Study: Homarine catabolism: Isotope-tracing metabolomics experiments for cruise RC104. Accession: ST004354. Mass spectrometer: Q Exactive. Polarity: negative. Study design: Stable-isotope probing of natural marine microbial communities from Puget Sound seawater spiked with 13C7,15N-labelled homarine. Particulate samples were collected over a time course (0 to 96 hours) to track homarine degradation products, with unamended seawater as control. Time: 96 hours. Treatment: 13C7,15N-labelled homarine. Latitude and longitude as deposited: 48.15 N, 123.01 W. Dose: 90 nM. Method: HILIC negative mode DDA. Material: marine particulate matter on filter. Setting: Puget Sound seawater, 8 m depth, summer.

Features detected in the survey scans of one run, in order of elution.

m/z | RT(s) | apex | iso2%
85.9982 | 8 | 1.0e5 | -
94.9640 | 8 | 6.9e4 | -
114.9004 | 9 | 1.4e4 | -
145.0508 | 10 | 8.1e4 | -
96.9611 | 10 | 2.5e4 | -
177.0772 | 10 | 2.3e4 | -
167.9306 | 12 | 1.1e5 | -
169.9278 | 12 | 4.1e4 | -
132.8666 | 12 | 2.0e4 | -
154.0862 | 13 | 5.9e4 | -
124.0503 | 14 | 5.6e4 | -
76.9867 | 14 | 2.3e4 | -
114.9350 | 14 | 2.1e4 | -
61.9980 | 22 | 2.7e4 | -
289.8905 | 22 | 1.5e4 | -
212.2365 | 23 | 3.4e4 | -
61.0255 | 23 | 2.0e4 | -
89.0131 | 23 | 1.8e4 | -
212.1305 | 24 | 3.3e4 | -
246.9292 | 27 | 1.4e4 | -
211.2786 | 29 | 4.4e4 | -
212.0184 | 30 | 3.2e4 | -
135.0345 | 30 | 1.4e4 | -
61.0167 | 32 | 6.9e4 | -
194.9049 | 32 | 1.9e4 | -
297.1525 | 32 | 1.6e4 | -
63.9912 | 35 | 5.2e4 | -
131.0350 | 35 | 3.8e4 | -
108.0190 | 35 | 3.3e4 | -
66.0084 | 35 | 2.9e4 | -
172.9569 | 35 | 1.8e4 | -
61.9908 | 35 | 1.4e4 | -
121.0282 | 36 | 2.4e4 | -
178.9328 | 36 | 1.7e4 | -
94.0365 | 36 | 1.3e4 | -
125.8990 | 38 | 2.8e4 | -
145.0508 | 39 | 9.6e4 | -
211.2788 | 39 | 4.6e4 | -
149.0458 | 39 | 2.4e4 | -
152.0454 | 39 | 1.8e4 | -
96.9869 | 39 | 1.6e4 | -
61.0140 | 42 | 1.8e4 | -
173.0823 | 43 | 1.6e4 | -
244.9053 | 44 | 4.3e4 | -
61.0035 | 44 | 1.6e4 | -
156.0556 | 44 | 1.4e4 | -
160.9483 | 45 | 3.8e4 | -
115.0055 | 45 | 1.6e4 | -
265.1571 | 47 | 1.9e4 | -
123.0187 | 47 | 1.8e4 | -
222.1572 | 48 | 1.4e4 | -
312.0108 | 48 | 1.3e4 | -
61.0167 | 49 | 1.0e5 | -
122.0347 | 49 | 3.9e4 | -
211.9116 | 49 | 3.6e4 | -
76.9867 | 49 | 3.3e4 | -
159.0665 | 49 | 3.0e4 | -
145.0508 | 51 | 8.8e4 | -
136.0504 | 51 | 5.9e4 | -
211.2785 | 51 | 5.4e4 | -
133.0508 | 51 | 5.2e4 | -
61.0360 | 51 | 4.3e4 | -
157.0509 | 51 | 4.3e4 | -
211.0664 | 51 | 1.8e4 | -
211.7863 | 51 | 1.5e4 | -
115.0501 | 51 | 1.3e4 | -
212.3616 | 51 | 1.3e4 | -
212.0186 | 53 | 2.5e4 | -
272.0183 | 53 | 1.6e4 | -
212.0254 | 54 | 1.8e4 | -
138.9403 | 56 | 2.2e4 | -
61.1149 | 58 | 8.7e4 | -
156.9954 | 58 | 2.4e4 | -
334.8957 | 60 | 4.3e4 | -
292.1915 | 60 | 2.9e4 | -
124.0003 | 60 | 2.1e4 | -
157.0104 | 60 | 1.4e4 | -
61.0361 | 61 | 4.1e4 | -
118.0397 | 61 | 4.1e4 | -
148.0505 | 61 | 3.6e4 | -
212.0166 | 61 | 3.5e4 | -
121.0282 | 61 | 3.4e4 | -
416.8413 | 61 | 2.1e4 | -
175.0616 | 61 | 1.9e4 | -
74.0234 | 61 | 1.6e4 | -
178.9330 | 61 | 1.6e4 | -
212.0262 | 61 | 1.3e4 | -
144.9743 | 62 | 9.9e4 | -
204.9123 | 62 | 6.3e4 | -
111.0551 | 62 | 4.3e4 | -
114.0184 | 62 | 2.7e4 | -
76.9867 | 62 | 2.0e4 | -
313.9092 | 62 | 1.9e4 | -
159.0666 | 62 | 1.9e4 | -
121.0395 | 62 | 1.3e4 | -
400.8673 | 64 | 3.5e4 | -
310.8772 | 64 | 3.1e4 | -
294.9031 | 66 | 6.3e4 | -
80.9638 | 66 | 5.0e4 | -
211.9117 | 66 | 3.9e4 | -
124.0003 | 66 | 2.7e4 | -
156.9421 | 66 | 1.5e4 | -
166.9563 | 67 | 8.3e4 | -
211.7863 | 67 | 1.3e4 | -
211.2787 | 69 | 5.4e4 | -
350.8694 | 70 | 2.5e4 | -
130.0398 | 73 | 4.8e4 | -
148.0505 | 73 | 3.3e4 | -
131.0351 | 73 | 2.7e4 | -
413.1635 | 74 | 2.7e4 | -
121.0282 | 75 | 2.4e4 | -
265.1475 | 76 | 2.7e4 | -
474.2850 | 78 | 1.4e4 | -
61.0167 | 79 | 8.5e4 | -
268.9826 | 79 | 1.9e4 | -
365.0599 | 80 | 4.5e4 | -
138.9403 | 80 | 2.3e4 | -
417.0218 | 80 | 2.0e4 | -
401.0265 | 80 | 1.6e4 | -
429.0722 | 80 | 1.5e4 | -
287.0320 | 82 | 6.8e4 | -
315.0633 | 82 | 5.7e4 | -
415.0566 | 82 | 1.4e4 | -
92.0240 | 83 | 7.4e4 | -
111.0549 | 83 | 5.4e4 | -
65.0132 | 83 | 5.1e4 | -
134.0347 | 83 | 5.0e4 | -
99.0186 | 83 | 4.4e4 | -
131.0350 | 83 | 3.7e4 | -
163.0614 | 83 | 3.5e4 | -
95.0237 | 83 | 3.1e4 | -
108.0190 | 83 | 2.6e4 | -
212.0545 | 84 | 1.1e5 | -
148.0505 | 84 | 4.4e4 | -
107.0237 | 84 | 3.0e4 | -
337.0145 | 84 | 1.6e4 | -
505.2104 | 84 | 1.6e4 | -
251.0506 | 84 | 1.6e4 | -
61.0051 | 84 | 1.4e4 | -
172.9569 | 84 | 1.3e4 | -
237.0349 | 86 | 9.0e4 | -
145.0508 | 86 | 7.0e4 | -
120.0554 | 86 | 6.2e4 | -
130.0398 | 86 | 5.0e4 | -
157.0508 | 86 | 4.0e4 | -
289.1805 | 86 | 3.4e4 | -
186.0776 | 86 | 2.8e4 | -
353.0096 | 86 | 2.7e4 | -
90.0084 | 86 | 2.4e4 | -
173.0823 | 86 | 2.1e4 | -
381.0549 | 86 | 2.1e4 | -
287.1134 | 86 | 2.0e4 | -
121.0394 | 86 | 2.0e4 | -
119.0602 | 86 | 1.8e4 | -
297.1528 | 86 | 1.7e4 | -
107.0366 | 86 | 1.5e4 | -
161.0821 | 86 | 1.4e4 | -
61.9920 | 86 | 1.3e4 | -
61.0163 | 87 | 6.5e4 | -
259.1911 | 87 | 2.8e4 | -
287.1649 | 87 | 1.9e4 | -
379.0755 | 87 | 1.4e4 | -
203.0131 | 88 | 2.5e4 | -
136.0504 | 89 | 5.7e4 | -
331.1911 | 89 | 5.2e4 | -
212.0169 | 89 | 3.7e4 | -
303.1597 | 89 | 3.1e4 | -
147.0664 | 89 | 3.0e4 | -
265.1806 | 89 | 2.6e4 | -
175.0616 | 89 | 2.0e4 | -
119.0101 | 89 | 1.7e4 | -
259.1182 | 89 | 1.3e4 | -
139.0164 | 89 | 1.3e4 | -
235.0987 | 91 | 9.6e4 | -
261.1492 | 91 | 6.0e4 | -
207.0656 | 91 | 2.5e4 | -
329.1753 | 91 | 2.2e4 | -
294.1788 | 91 | 2.0e4 | -
317.0423 | 91 | 2.0e4 | -
212.1226 | 91 | 1.8e4 | -
134.8934 | 91 | 1.6e4 | -
61.1150 | 92 | 1.1e5 | -
333.2067 | 92 | 7.7e4 | -
211.2790 | 92 | 5.1e4 | -
212.8740 | 92 | 4.9e4 | -
249.1491 | 92 | 3.8e4 | -
365.2327 | 92 | 3.8e4 | -
211.9113 | 92 | 3.6e4 | -
162.9813 | 92 | 2.5e4 | -
361.1652 | 92 | 2.4e4 | -
377.2327 | 93 | 9.8e4 | -
61.0361 | 93 | 3.5e4 | -
288.9971 | 93 | 3.3e4 | -
231.1383 | 93 | 1.6e4 | -
62.9992 | 93 | 1.5e4 | -
283.1911 | 94 | 6.1e4 | -
133.0507 | 94 | 4.1e4 | -
350.2048 | 94 | 3.2e4 | -
65.9972 | 94 | 3.2e4 | -
375.2169 | 94 | 1.9e4 | -
